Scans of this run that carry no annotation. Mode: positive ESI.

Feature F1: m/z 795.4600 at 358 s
strong (>30%): 312.1556 411.2231
medium (5-30%): 385.2448 313.1600 296.1981 412.2222 383.2267 211.1445 175.1125 386.2523
weak (<5%): 201.0862

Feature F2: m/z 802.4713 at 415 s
strong (>30%): 312.1549 411.2228
medium (5-30%): 313.1584 466.3014 551.3527 256.1652 341.2148 511.3227 721.4639 412.2283 596.3762 426.2695 383.2307 296.1955 467.3061 440.2887 342.2220 398.2780 643.3784 438.3140

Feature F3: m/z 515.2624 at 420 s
strong (>30%): 515.2615
medium (5-30%): 184.0704
weak (<5%): 487.2699

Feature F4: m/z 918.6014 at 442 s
strong (>30%): 621.3951 423.2598 536.3458 720.4641 622.3986 296.1954 721.4650
medium (5-30%): 424.2641 338.2068 537.3445 918.6087 225.1212 833.5409 789.9857 494.3283 623.4106 297.1956 722.4798

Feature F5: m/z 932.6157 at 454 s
strong (>30%): 437.2750 734.4794 635.4140 338.2072 310.2124
medium (5-30%): 550.3563 438.2779 636.4136 735.4849 225.1235 211.1468 847.5548 551.3634 508.3496 932.6255 423.2940 311.2176 439.2830 607.4186 637.4113
weak (<5%): 736.4907 339.2074

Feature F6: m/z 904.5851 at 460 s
strong (>30%): 409.2444 607.3801 706.4492 522.3287
medium (5-30%): 282.1812 608.3838 324.1915 410.2465 707.4522 225.1227 480.3181 523.3304 904.5796 819.5344 395.2661 708.4501 423.2569
weak (<5%): 609.3843 197.1282 325.1964 411.2516

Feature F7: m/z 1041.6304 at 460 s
strong (>30%): 1041.6292
medium (5-30%): 945.5826 944.5741
weak (<5%): 927.5610 926.5711

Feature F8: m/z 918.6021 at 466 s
strong (>30%): 423.2611 621.3967 720.4648 536.3442
medium (5-30%): 338.2079 622.3994 296.1974 424.2620 721.4671 537.3481 494.3345 225.1242 918.6024 623.4024 722.4690 833.5496 339.2118 409.2816
weak (<5%): 437.2733 593.4020 310.2139 538.3512

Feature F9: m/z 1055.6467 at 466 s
strong (>30%): 1055.6449
weak (<5%): 958.5975 940.5829 960.5918

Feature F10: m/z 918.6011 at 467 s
strong (>30%): 423.2605 621.3958 720.4647 536.3433 338.2064 424.2624
medium (5-30%): 622.3981 721.4666 225.1220 296.1956 537.3460 437.2758 494.3327 918.5961 310.2137 211.1444 833.5464 409.2819 297.2008 339.2125 623.3997
weak (<5%): 834.5447 183.1485 593.4020 438.2759

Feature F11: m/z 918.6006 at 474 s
strong (>30%): 423.2601 621.3956 720.4639 324.1912
medium (5-30%): 536.3445 296.1965 424.2633 622.3992 721.4669 225.1227 494.3338 537.3456 409.2803 833.5494 918.6013 325.1939 297.1987 623.3975 722.4678
weak (<5%): 425.2668 593.4008 495.3329 197.1275

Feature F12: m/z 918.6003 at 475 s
strong (>30%): 423.2593 621.3973 720.4617 324.1906 536.3423 296.1961
medium (5-30%): 622.3950 424.2625 721.4668 494.3325 225.1231 325.1931 409.2791 833.5556 537.3489 918.5974 593.4011 722.4737 169.1342 623.3976 298.2080
weak (<5%): 197.1314 297.1974 425.2634 594.3984

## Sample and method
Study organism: Homo sapiens
Instrument: maXis
Dataset: Mattress Dust
Keywords: asthma
Repository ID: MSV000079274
